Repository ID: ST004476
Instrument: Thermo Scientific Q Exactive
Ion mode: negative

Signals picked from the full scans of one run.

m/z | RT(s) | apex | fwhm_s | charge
140.976 | 435 | 1.9e7 | 55 | -
89.970 | 435 | 8.1e6 | 40 | -
197.973 | 435 | 7.8e6 | 56 | -
355.984 | 435 | 3.2e6 | 44 | -
108.920 | 435 | 2.6e6 | 35 | -
407.989 | 435 | 1.8e6 | 33 | -
331.480 | 435 | 1.7e6 | 37 | -
91.967 | 435 | 1.4e6 | 30 | -
411.983 | 435 | 1.4e6 | 23 | -
498.325 | 435 | 1.2e6 | 20 | 1
301.983 | 435 | 4.1e6 | 46 | -
354.986 | 435 | 3.4e6 | 37 | -
462.989 | 435 | 3.2e6 | 42 | 1
409.986 | 435 | 2.8e6 | 33 | -
305.977 | 435 | 1.4e6 | 29 | -
515.992 | 435 | 1.4e6 | 32 | -
490.489 | 435 | 1.2e6 | 22 | -
353.987 | 435 | 1.2e6 | 22 | -
329.483 | 435 | 3.6e6 | 48 | -
460.992 | 435 | 1.9e6 | 43 | -
408.987 | 435 | 1.3e6 | 24 | -
381.487 | 435 | 1.1e6 | 33 | -
142.973 | 435 | 1.8e7 | 55 | -
330.481 | 435 | 2.9e6 | 47 | -
106.923 | 435 | 2.5e6 | 38 | -
246.982 | 435 | 2.3e6 | 43 | -
193.979 | 436 | 1.2e7 | 57 | -
250.976 | 436 | 2.5e6 | 31 | -
384.483 | 436 | 1.1e6 | 29 | -
101.024 | 442 | 2.7e6 | 8 | 1
92.928 | 443 | 2.5e6 | 32 | -
94.925 | 443 | 1.7e6 | 34 | -
73.029 | 444 | 1.5e6 | 81 | -
130.889 | 444 | 1.1e6 | 8 | 1
128.892 | 444 | 9.4e5 | 9 | 1
155.911 | 445 | 3.2e6 | 4 | 1
190.037 | 446 | 1.5e6 | 13 | 1
279.039 | 447 | 7.7e6 | 6 | 1
302.066 | 447 | 6.3e6 | 8 | 1
243.062 | 447 | 1.9e6 | 8 | 1
182.930 | 447 | 8.7e6 | 5 | 1
134.047 | 448 | 3.9e6 | 45 | -
134.895 | 448 | 2.9e6 | 17 | -
122.976 | 448 | 1.1e6 | 9 | -
209.949 | 448 | 2.1e7 | 6 | 1
213.017 | 448 | 7.3e6 | 10 | 1
226.996 | 448 | 3.1e6 | 11 | 1
96.970 | 448 | 4.4e6 | 17 | 1
164.836 | 448 | 1.1e6 | 13 | -
162.839 | 449 | 3.4e6 | 13 | -
160.842 | 449 | 3.3e6 | 14 | -
144.012 | 449 | 2.2e6 | 14 | -
197.808 | 449 | 4.4e6 | 14 | 1
195.811 | 449 | 3.6e6 | 14 | 1
100.023 | 449 | 2.5e6 | 14 | -
306.058 | 449 | 1.9e6 | 7 | 1
106.041 | 450 | 1.4e6 | 5 | -
177.040 | 450 | 1.2e6 | 18 | -
132.012 | 450 | 1.5e6 | 17 | -
240.036 | 451 | 1.3e6 | 31 | -
326.110 | 451 | 2.9e6 | 12 | 1
329.085 | 451 | 1.4e6 | 10 | 1
89.024 | 467 | 1.1e7 | 23 | 1
157.036 | 467 | 1.9e6 | 15 | 1
103.040 | 472 | 1.1e7 | 16 | 1
189.040 | 472 | 1.5e6 | 15 | 1
197.808 | 493 | 1.5e6 | 1 | -
195.811 | 493 | 1.2e6 | 1 | -
162.839 | 493 | 1.1e6 | 1 | -
160.842 | 493 | 1.0e6 | 1 | -
218.103 | 494 | 1.5e7 | 11 | 1
281.099 | 495 | 4.0e6 | 11 | 1
116.035 | 520 | 1.0e6 | 12 | 1
203.082 | 520 | 8.4e6 | 18 | 1
164.072 | 525 | 5.8e7 | 27 | 1
147.045 | 525 | 1.6e6 | 23 | 1
217.003 | 532 | 9.5e5 | 46 | -
141.017 | 532 | 1.8e7 | 179 | -
128.035 | 537 | 1.8e7 | 7 | 1
360.071 | 538 | 1.9e6 | 7 | -
121.029 | 538 | 2.4e6 | 567 | -
106.041 | 538 | 1.1e6 | 4 | -
337.044 | 539 | 1.0e7 | 7 | 1
187.072 | 539 | 2.1e6 | 6 | 1
237.091 | 539 | 4.3e6 | 7 | 1
130.135 | 542 | 1.0e6 | 6 | -
106.041 | 542 | 1.2e6 | 6 | 1
130.039 | 543 | 1.3e6 | 9 | -
134.895 | 544 | 1.3e6 | 11 | -
130.135 | 547 | 1.5e6 | 3 | 1
119.017 | 547 | 1.3e6 | 19 | -
209.949 | 549 | 1.3e6 | 17 | 1
119.017 | 549 | 1.5e6 | 2 | 1
212.090 | 549 | 1.7e6 | 48 | 1
130.087 | 551 | 2.0e8 | 50 | 1
119.017 | 553 | 1.4e6 | 6 | -
130.039 | 554 | 1.7e6 | 6 | -
130.134 | 556 | 1.4e6 | 4 | 1
130.041 | 557 | 9.7e5 | 4 | 1
112.986 | 559 | 1.4e6 | 552 | 1
130.135 | 564 | 1.2e6 | 9 | 1
106.041 | 565 | 9.7e5 | 3 | 1
130.040 | 570 | 1.1e6 | 4 | -
130.041 | 578 | 1.1e6 | 2 | 1
148.044 | 578 | 1.2e6 | 4 | 1
130.039 | 579 | 1.4e6 | 6 | -
130.135 | 583 | 1.3e6 | 11 | 1
130.041 | 584 | 1.2e6 | 1 | -
130.040 | 588 | 9.4e5 | 5 | 1
130.135 | 590 | 9.8e5 | 4 | -
146.966 | 592 | 5.8e6 | 145 | -
105.989 | 592 | 5.2e6 | 91 | -
128.035 | 598 | 3.1e6 | 20 | 1
148.044 | 603 | 8.1e6 | 30 | 1
176.093 | 615 | 8.0e6 | 24 | 1
201.025 | 619 | 1.1e7 | 46 | 1
217.003 | 619 | 1.1e6 | 41 | 1
203.023 | 621 | 1.6e6 | 44 | -
128.035 | 627 | 2.6e6 | 6 | 1
360.071 | 627 | 1.4e6 | 6 | 1
337.044 | 628 | 7.2e6 | 6 | 1
237.091 | 629 | 5.5e6 | 7 | 1
99.006 | 629 | 1.0e6 | 17 | -
187.072 | 630 | 2.8e6 | 6 | -
305.045 | 631 | 7.0e6 | 6 | 1
216.099 | 631 | 1.4e6 | 5 | 1
119.017 | 638 | 1.1e6 | 59 | -
165.019 | 639 | 2.8e6 | 6 | 1
265.083 | 641 | 1.9e6 | 6 | 1
159.030 | 641 | 1.5e6 | 6 | -
106.041 | 641 | 1.6e6 | 3 | 1
180.066 | 641 | 1.3e7 | 27 | -
499.051 | 642 | 1.6e6 | 5 | 1
206.010 | 642 | 1.1e6 | 9 | -
124.007 | 643 | 2.8e8 | 7 | 1
125.010 | 643 | 6.5e6 | 7 | -
79.957 | 643 | 3.4e6 | 7 | -
125.007 | 643 | 2.2e6 | 7 | -
249.022 | 643 | 1.6e7 | 6 | -
271.004 | 643 | 2.1e6 | 11 | -
251.018 | 643 | 1.4e6 | 6 | -
125.004 | 644 | 1.1e6 | 7 | -
181.070 | 646 | 1.3e6 | 28 | -
224.023 | 647 | 1.7e6 | 7 | 1
119.976 | 650 | 3.1e6 | 23 | -
119.017 | 650 | 1.4e6 | 6 | -
106.041 | 652 | 1.4e6 | 7 | 1
119.017 | 652 | 1.4e6 | 2 | 1
119.017 | 657 | 1.4e6 | 6 | -
116.031 | 658 | 1.0e6 | 8 | 1
116.072 | 661 | 1.1e8 | 23 | -
119.017 | 661 | 1.4e6 | 3 | -
117.075 | 662 | 6.2e6 | 23 | 1
145.014 | 662 | 1.5e7 | 14 | 1
119.017 | 662 | 1.4e6 | 4 | -
116.032 | 663 | 1.0e6 | 8 | 1
116.112 | 663 | 9.6e5 | 2 | -
101.024 | 663 | 2.9e6 | 16 | 1
119.017 | 667 | 1.4e6 | 27 | -
245.043 | 667 | 8.1e6 | 16 | 1
146.966 | 672 | 4.3e6 | 35 | -
115.004 | 680 | 7.6e6 | 13 | 1
94.030 | 684 | 2.2e6 | 11 | 1
182.009 | 684 | 4.2e6 | 11 | -
138.020 | 685 | 2.3e6 | 12 | -
119.017 | 694 | 1.0e6 | 4 | -
367.105 | 696 | 9.7e5 | 39 | -
119.035 | 699 | 1.5e7 | 42 | -
195.051 | 699 | 3.9e6 | 25 | 1
181.071 | 699 | 1.2e6 | 22 | -
215.033 | 700 | 2.9e7 | 25 | 1
119.017 | 701 | 1.0e6 | 3 | -
89.024 | 701 | 1.7e7 | 27 | -
149.045 | 701 | 1.7e6 | 26 | -
241.081 | 701 | 1.1e6 | 25 | -
180.059 | 702 | 6.9e6 | 25 | 1
161.045 | 702 | 9.3e6 | 26 | 1
85.029 | 702 | 1.3e6 | 27 | -
113.024 | 702 | 1.1e7 | 26 | 1
143.035 | 702 | 5.4e6 | 26 | -
87.009 | 702 | 2.0e6 | 31 | -
242.051 | 703 | 2.3e7 | 39 | 1
179.056 | 703 | 9.9e7 | 25 | -
239.077 | 703 | 6.4e7 | 24 | 1
359.119 | 703 | 1.6e7 | 20 | 1
119.017 | 704 | 1.0e6 | 5 | -
71.013 | 705 | 8.4e6 | 26 | -
101.024 | 706 | 6.5e6 | 27 | -
131.035 | 708 | 2.5e6 | 28 | -
106.041 | 708 | 1.4e6 | 1 | 1
119.017 | 709 | 9.7e5 | 4 | -
167.997 | 709 | 1.2e6 | 18 | 1
251.070 | 714 | 2.3e6 | 13 | 1
85.999 | 717 | 2.7e6 | 123 | -
73.029 | 718 | 1.2e6 | 130 | -
188.056 | 720 | 9.5e6 | 15 | 1
134.895 | 725 | 3.2e6 | 35 | -
136.892 | 725 | 9.6e5 | 35 | -
117.019 | 728 | 7.6e6 | 18 | 1
147.030 | 735 | 1.3e6 | 15 | -
146.966 | 738 | 4.2e6 | 59 | -
94.030 | 750 | 3.9e6 | 10 | 1
182.009 | 750 | 7.4e6 | 10 | 1
138.020 | 750 | 4.1e6 | 10 | 1
152.002 | 762 | 2.3e6 | 17 | 1
320.092 | 770 | 1.8e6 | 11 | 1
108.013 | 772 | 9.9e5 | 15 | -
193.035 | 775 | 1.6e6 | 10 | 1
164.039 | 776 | 1.2e6 | 10 | -
88.040 | 777 | 1.2e6 | 32 | -
118.051 | 780 | 2.2e7 | 22 | 1
115.004 | 783 | 3.2e6 | 26 | -
146.046 | 784 | 1.2e8 | 10 | 1
133.014 | 784 | 5.1e7 | 27 | 1
288.120 | 784 | 1.3e7 | 9 | 1
102.056 | 784 | 1.1e7 | 10 | 1
128.035 | 784 | 9.7e6 | 10 | 1
168.028 | 784 | 1.4e6 | 12 | 1
403.555 | 784 | 1.1e6 | 10 | 2
123.902 | 786 | 6.5e6 | 17 | 1
304.061 | 786 | 3.1e6 | 17 | 1
114.936 | 786 | 2.3e6 | 17 | -
116.935 | 786 | 1.1e6 | 48 | 1
127.897 | 786 | 1.0e6 | 17 | -
145.989 | 786 | 9.7e5 | 7 | 1
306.076 | 787 | 2.5e7 | 10 | 1
173.056 | 787 | 1.4e6 | 8 | -
219.562 | 789 | 1.2e6 | 8 | 2
606.074 | 794 | 6.1e6 | 8 | 1
160.061 | 794 | 3.6e6 | 8 | 1
302.533 | 794 | 2.2e6 | 8 | 1
134.895 | 796 | 2.0e6 | 27 | -
145.062 | 797 | 1.2e8 | 12 | 1
96.960 | 797 | 9.7e7 | 6 | 1
127.051 | 797 | 5.7e6 | 12 | 1
194.927 | 797 | 4.1e6 | 6 | -
98.025 | 797 | 1.5e6 | 23 | 1
166.014 | 797 | 1.3e6 | 20 | 1
402.028 | 797 | 1.1e6 | 8 | 1
243.029 | 797 | 1.1e6 | 8 | -
146.059 | 797 | 9.9e5 | 12 | 1
74.024 | 799 | 1.1e7 | 15 | 1
321.087 | 799 | 7.7e6 | 12 | 1
173.009 | 801 | 4.9e6 | 8 | 1
75.008 | 801 | 1.6e6 | 556 | -
129.019 | 801 | 1.2e6 | 10 | -
304.115 | 803 | 2.5e6 | 12 | 1
565.048 | 804 | 7.0e6 | 8 | 1
104.035 | 806 | 1.4e7 | 15 | 1
354.061 | 806 | 2.9e6 | 8 | 1
346.056 | 806 | 1.6e6 | 14 | 1
132.030 | 807 | 4.1e6 | 18 | 1
171.006 | 809 | 5.7e6 | 13 | 1
110.985 | 809 | 1.4e6 | 15 | -
214.048 | 811 | 1.5e7 | 8 | 1
300.049 | 811 | 1.0e6 | 13 | 1
316.116 | 813 | 7.5e6 | 8 | 1
323.028 | 813 | 2.1e6 | 13 | 1
338.066 | 813 | 2.0e6 | 10 | 1
242.080 | 813 | 1.9e6 | 8 | 1
174.088 | 814 | 1.5e6 | 12 | 1
131.083 | 814 | 1.1e6 | 12 | 1
662.102 | 816 | 6.1e6 | 10 | 1
201.025 | 816 | 5.3e6 | 91 | -
579.027 | 816 | 1.6e6 | 8 | 1
333.059 | 816 | 1.3e6 | 8 | 1
337.082 | 818 | 3.0e6 | 8 | 1
99.006 | 818 | 9.6e5 | 39 | -
116.929 | 821 | 2.7e6 | 39 | -
275.125 | 821 | 2.3e6 | 8 | 1
667.064 | 823 | 1.3e7 | 9 | 1
611.145 | 823 | 1.0e7 | 9 | 1
273.002 | 823 | 3.6e6 | 12 | 1
426.022 | 823 | 3.5e6 | 18 | 1
670.062 | 823 | 1.8e6 | 9 | -
671.057 | 823 | 1.2e6 | 9 | 1
333.029 | 824 | 5.9e6 | 9 | 2
305.069 | 824 | 3.2e6 | 11 | 2
334.026 | 824 | 2.9e6 | 9 | 2
742.068 | 824 | 1.2e6 | 9 | 1
425.081 | 824 | 1.2e6 | 12 | 1
259.022 | 826 | 5.6e6 | 11 | 1
191.020 | 828 | 1.8e7 | 11 | 1
505.988 | 828 | 9.7e6 | 12 | 1
293.486 | 828 | 4.2e6 | 11 | 2
587.979 | 828 | 3.8e6 | 9 | 1
263.475 | 828 | 3.5e6 | 11 | 2
111.009 | 828 | 1.1e6 | 11 | 1
96.938 | 830 | 1.1e6 | 7 | -
179.056 | 831 | 5.4e6 | 12 | 1
239.077 | 831 | 4.9e6 | 12 | 1
196.895 | 831 | 2.9e6 | 33 | -
312.464 | 831 | 1.9e6 | 14 | 2
97.000 | 831 | 1.8e6 | 9 | -
106.041 | 833 | 1.0e6 | 10 | -
277.033 | 833 | 1.0e6 | 10 | 1
96.970 | 835 | 2.2e8 | 17 | 1
78.959 | 835 | 4.0e7 | 17 | 1
194.946 | 835 | 3.8e7 | 14 | 1
176.936 | 835 | 1.5e7 | 14 | -
156.991 | 835 | 2.0e6 | 21 | -
174.947 | 835 | 1.8e6 | 80 | -
158.925 | 835 | 9.6e5 | 14 | -
292.923 | 837 | 9.9e6 | 14 | 1
390.900 | 837 | 2.4e6 | 14 | -
96.939 | 837 | 2.4e6 | 12 | -
216.928 | 837 | 1.9e6 | 17 | -
178.973 | 838 | 2.2e6 | 35 | 1
168.043 | 866 | 3.6e6 | 25 | 1
242.080 | 868 | 9.1e6 | 25 | 1
280.035 | 868 | 1.4e6 | 24 | 1
119.017 | 896 | 2.0e6 | 162 | -
94.981 | 909 | 6.5e6 | 165 | -
292.923 | 968 | 9.9e5 | 35 | -
196.895 | 978 | 1.5e6 | 38 | -
115.040 | 991 | 9.6e5 | 223 | -
236.861 | 992 | 1.1e6 | 7 | -
194.946 | 992 | 4.9e6 | 12 | -
192.957 | 992 | 1.0e6 | 9 | -
137.996 | 993 | 1.3e6 | 11 | -
294.903 | 993 | 1.1e6 | 6 | 1
158.989 | 993 | 8.9e6 | 14 | -
158.970 | 993 | 4.0e6 | 11 | -
254.968 | 993 | 2.9e6 | 9 | 1
114.980 | 993 | 2.3e6 | 12 | -
220.887 | 995 | 1.1e6 | 6 | -
156.991 | 995 | 1.2e8 | 14 | 1
236.918 | 995 | 1.4e6 | 6 | 1
106.041 | 995 | 1.5e6 | 4 | -
276.949 | 995 | 1.3e6 | 9 | 1
141.070 | 996 | 1.7e6 | 2 | 1
140.962 | 996 | 1.5e6 | 3 | -
278.929 | 997 | 2.8e6 | 7 | -
294.960 | 997 | 1.7e6 | 7 | -
196.983 | 998 | 3.4e6 | 10 | -
336.971 | 998 | 2.0e6 | 10 | -
220.944 | 998 | 2.5e6 | 7 | 1
360.932 | 998 | 1.5e6 | 7 | 1
286.916 | 998 | 9.9e5 | 6 | -
240.973 | 998 | 9.5e5 | 9 | 1
302.947 | 999 | 1.6e6 | 8 | -
298.931 | 999 | 1.5e6 | 9 | -
75.008 | 999 | 1.3e6 | 3 | -
238.994 | 1000 | 1.1e7 | 24 | 1
262.955 | 1000 | 5.9e6 | 9 | -
204.970 | 1000 | 3.1e6 | 12 | 1
146.966 | 1000 | 2.6e6 | 4 | -
176.983 | 1000 | 1.7e6 | 14 | -
376.963 | 1000 | 1.4e6 | 8 | -
162.940 | 1000 | 9.8e5 | 4 | -
384.950 | 1000 | 1.0e6 | 9 | -
418.974 | 1001 | 1.1e6 | 13 | -
140.965 | 1001 | 2.3e6 | 2 | -
178.972 | 1001 | 7.2e6 | 26 | -
344.958 | 1002 | 3.9e6 | 11 | -
278.986 | 1002 | 6.0e6 | 15 | -
360.989 | 1002 | 5.6e6 | 25 | -
352.945 | 1002 | 1.0e6 | 12 | -
426.961 | 1003 | 2.7e6 | 15 | -
286.973 | 1004 | 2.5e6 | 14 | -
179.038 | 1005 | 8.3e6 | 13 | 1
106.041 | 1005 | 1.9e6 | 1 | -
140.963 | 1005 | 7.3e6 | 7 | -
143.991 | 1005 | 4.2e6 | 15 | -
508.964 | 1005 | 2.0e6 | 27 | -
122.022 | 1005 | 1.7e6 | 58 | -
140.966 | 1006 | 1.5e6 | 2 | -
119.017 | 1006 | 7.9e6 | 12 | 1
442.992 | 1006 | 3.0e6 | 32 | -
328.984 | 1006 | 9.3e6 | 32 | -
260.975 | 1006 | 3.5e6 | 61 | -
116.972 | 1007 | 1.7e6 | 3 | -
368.976 | 1007 | 2.8e6 | 23 | -
182.013 | 1008 | 1.7e6 | 53 | -
78.959 | 1008 | 1.4e6 | 7 | -
140.964 | 1009 | 7.8e6 | 2 | -
524.995 | 1009 | 1.2e6 | 31 | -
282.957 | 1009 | 3.5e6 | 52 | -
181.009 | 1010 | 3.2e7 | 54 | -
140.963 | 1012 | 8.9e6 | 4 | -
450.980 | 1012 | 1.7e6 | 31 | -
364.960 | 1012 | 2.5e6 | 46 | -
532.982 | 1012 | 1.7e6 | 35 | -
141.070 | 1013 | 1.0e7 | 9 | -
106.041 | 1013 | 1.0e6 | 2 | -
78.959 | 1015 | 1.1e6 | 22 | -
140.966 | 1016 | 1.4e6 | 1 | -
545.972 | 1016 | 1.0e6 | 9 | -
106.041 | 1018 | 1.1e6 | 1 | -
304.847 | 1018 | 1.0e6 | 15 | -
209.004 | 1018 | 1.2e6 | 40 | -
141.071 | 1019 | 9.9e6 | 8 | -
512.986 | 1020 | 1.1e6 | 36 | -
614.985 | 1020 | 1.5e6 | 41 | -
141.070 | 1021 | 1.1e7 | 6 | -
586.973 | 1021 | 1.5e6 | 30 | 1
213.085 | 1021 | 1.0e6 | 29 | -
180.088 | 1022 | 1.0e6 | 34 | -
127.001 | 1023 | 5.2e6 | 48 | -
305.199 | 1023 | 1.0e6 | 4 | -
